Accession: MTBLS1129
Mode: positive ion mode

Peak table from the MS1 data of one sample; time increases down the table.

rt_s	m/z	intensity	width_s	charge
494	199.036	3.6e3	3	-
494	774.612	3.6e3	13	-
495	230.138	3.8e3	4	-
495	494.566	9.1e3	4	1
495	354.284	8.3e3	75	-
495	280.095	4.9e3	8	-
496	548.375	3.6e3	6	-
496	516.391	5.1e3	2	-
496	460.269	3.6e3	13	-
496	230.141	3.9e3	3	-
497	163.097	4.8e3	60	-
497	220.023	5.3e3	7	-
497	472.362	7.4e3	13	-
497	220.026	5.1e3	3	-
497	399.249	3.8e3	36	-
497	568.565	3.8e3	5	1
497	384.306	3.5e3	20	-
498	336.324	1.1e4	3	-
498	428.335	8.2e3	11	-
498	311.313	6.5e3	12	-
498	766.541	4.4e3	18	-
498	357.137	8.6e3	76	-
498	568.425	1.0e4	3	1
499	610.576	5.1e3	4	1
499	149.081	6.0e3	52	-
500	812.544	3.7e3	3	-
501	516.385	4.8e3	13	-
501	790.562	3.8e3	8	-
501	164.117	3.6e3	54	-
502	230.141	4.1e3	3	-
502	236.070	6.3e3	19	-
502	341.303	1.5e4	3	1
502	312.091	6.0e3	4	1
503	425.214	1.3e4	46	1
503	758.566	3.5e3	7	-
503	633.150	1.5e4	2	1
503	371.098	6.8e3	3	1
503	355.068	6.9e3	2	1
504	471.334	3.8e3	8	-
504	428.359	1.3e4	2	1
504	468.354	6.1e3	3	1
504	446.376	3.9e3	7	-
505	472.360	6.0e3	11	-
505	406.265	7.1e3	21	-
506	299.141	4.2e3	3	-
506	744.556	4.8e3	17	-
506	820.609	4.5e3	2	-
506	415.218	4.5e3	19	-
507	261.130	1.0e4	29	-
507	776.586	7.1e3	4	1
508	522.596	1.3e4	4	1
508	663.453	2.7e4	13	-
508	732.558	1.5e4	4	1
508	685.434	1.5e4	14	1
508	737.517	6.1e3	4	1
508	766.533	3.6e3	3	-
509	415.333	6.4e3	3	1
509	607.389	4.0e3	15	-
509	708.507	2.8e4	12	1
509	688.532	2.1e4	4	1
509	693.488	1.1e4	4	1
509	472.366	5.6e3	3	-
509	190.107	3.4e3	100	-
509	230.138	3.7e3	7	-
510	593.393	6.4e3	3	1
510	644.508	2.6e4	4	1
510	229.139	1.1e4	28	-
510	209.199	1.6e4	3	-
510	312.328	1.0e4	2	-
510	280.095	9.0e3	18	-
510	366.374	6.9e3	2	-
510	167.992	5.3e3	5	-
510	132.054	4.5e3	2	-
510	382.318	3.7e3	10	-
511	649.464	2.1e4	4	1
511	428.336	6.3e3	12	-
511	752.521	5.4e3	6	-
511	820.523	3.7e3	10	-
511	600.482	2.6e4	4	1
511	359.239	8.3e3	59	1
511	628.513	4.8e3	4	1
511	471.328	4.5e3	8	-
511	787.607	4.0e3	5	-
511	556.456	2.1e4	4	1
511	584.488	7.5e3	4	1
511	638.606	3.7e3	5	1
512	473.360	1.4e4	5	1
512	540.462	8.6e3	4	1
512	512.428	8.0e3	4	1
512	579.381	5.1e3	4	1
512	787.600	3.9e3	8	-
512	579.375	5.0e3	3	1
512	230.141	4.1e3	7	-
514	261.130	9.9e3	3	1
514	136.021	6.0e3	171	-
514	280.098	3.9e3	3	-
515	149.023	1.5e4	5	-
515	429.240	1.0e4	3	1
515	121.028	4.2e3	5	-
515	167.033	4.1e3	4	-
517	229.139	1.1e4	14	-
517	472.359	3.5e3	13	-
519	220.023	6.8e3	40	-
519	359.238	6.6e3	9	-
519	261.130	1.1e4	34	-
519	401.339	9.4e3	3	1
519	810.591	7.6e3	6	-
519	766.566	5.2e3	14	-
520	234.040	2.2e4	150	-
520	261.133	1.0e4	3	-
520	459.301	1.0e4	3	1
520	481.282	5.4e3	3	1
520	248.055	4.8e3	54	-
520	403.235	4.0e3	4	-
520	427.297	3.6e3	3	-
520	236.070	6.0e3	8	-
520	504.360	4.7e3	4	1
520	403.241	3.8e3	3	1
520	235.043	3.7e3	33	-
520	230.141	3.6e3	1	-
521	550.627	7.7e3	5	1
523	807.568	4.4e3	40	-
524	236.073	4.9e3	2	-
524	280.098	3.6e3	7	-
526	321.314	8.6e3	3	1
526	785.586	5.5e3	43	-
527	199.965	3.5e3	4	1
530	312.324	1.4e4	4	1
531	220.026	5.9e3	3	-
532	732.553	8.8e3	41	-
532	441.297	7.9e3	7	1
532	229.139	7.5e3	3	-
532	754.534	4.9e3	23	1
532	419.316	4.7e3	7	1
532	236.070	4.3e3	5	-
535	520.508	2.0e4	7	1
535	560.499	1.3e4	8	1
536	229.142	6.9e3	3	-
536	236.073	4.3e3	4	-
540	332.333	1.8e4	2	-
540	312.327	1.2e4	2	-
540	310.313	1.0e4	2	-
540	167.993	6.3e3	2	-
541	147.931	2.1e4	60	-
541	733.554	4.5e3	25	-
542	783.570	4.0e3	3	-
542	220.023	6.3e3	6	1
543	248.055	4.1e3	50	-
545	754.529	3.9e3	2	1
545	759.571	1.3e4	34	-
546	188.957	3.9e3	61	-
548	166.107	6.6e3	3	-
548	149.931	2.0e4	62	-
551	780.550	1.8e4	38	1
555	338.338	3.7e3	3	-
556	782.562	6.1e3	21	-
559	163.100	3.4e3	5	-
560	220.023	5.8e3	14	1
561	139.987	5.6e3	20	-
562	123.091	1.5e4	146	-
563	185.117	5.5e3	1	-
563	220.026	5.4e3	5	-
565	229.142	8.0e3	3	-
566	220.023	5.5e3	7	1
567	429.371	5.3e3	4	1
570	209.203	2.7e4	2	-
570	332.332	1.8e4	2	-
570	141.002	1.0e4	2	-
570	310.311	9.8e3	2	-
570	280.098	8.2e3	2	-
570	167.993	7.7e3	2	-
570	270.048	5.2e3	3	-
570	302.082	3.5e3	2	-
571	185.114	6.6e3	16	-
571	229.140	9.0e3	38	-
572	163.098	3.7e3	32	-
573	125.084	2.5e4	171	-
573	531.409	2.5e4	3	-
573	532.400	9.7e3	3	-
574	229.142	8.3e3	4	-
577	279.092	1.1e4	22	-
577	137.106	4.5e3	141	-
578	229.142	8.5e3	3	-
579	165.115	3.7e3	3	-
579	236.073	4.8e3	3	-
580	220.023	6.1e3	12	-
580	236.070	4.5e3	7	-
584	236.073	4.7e3	2	-
586	429.371	9.8e3	5	1
589	229.142	8.9e3	6	-
595	229.139	9.1e3	12	-
596	738.545	6.1e3	7	1
597	220.023	5.8e3	8	-
598	236.070	5.4e3	15	-
600	216.924	1.5e4	2	-
600	338.344	1.2e4	1	-
600	140.999	8.3e3	2	-
600	100.111	5.6e3	27	-
600	318.929	5.2e3	2	-
600	167.991	4.8e3	2	-
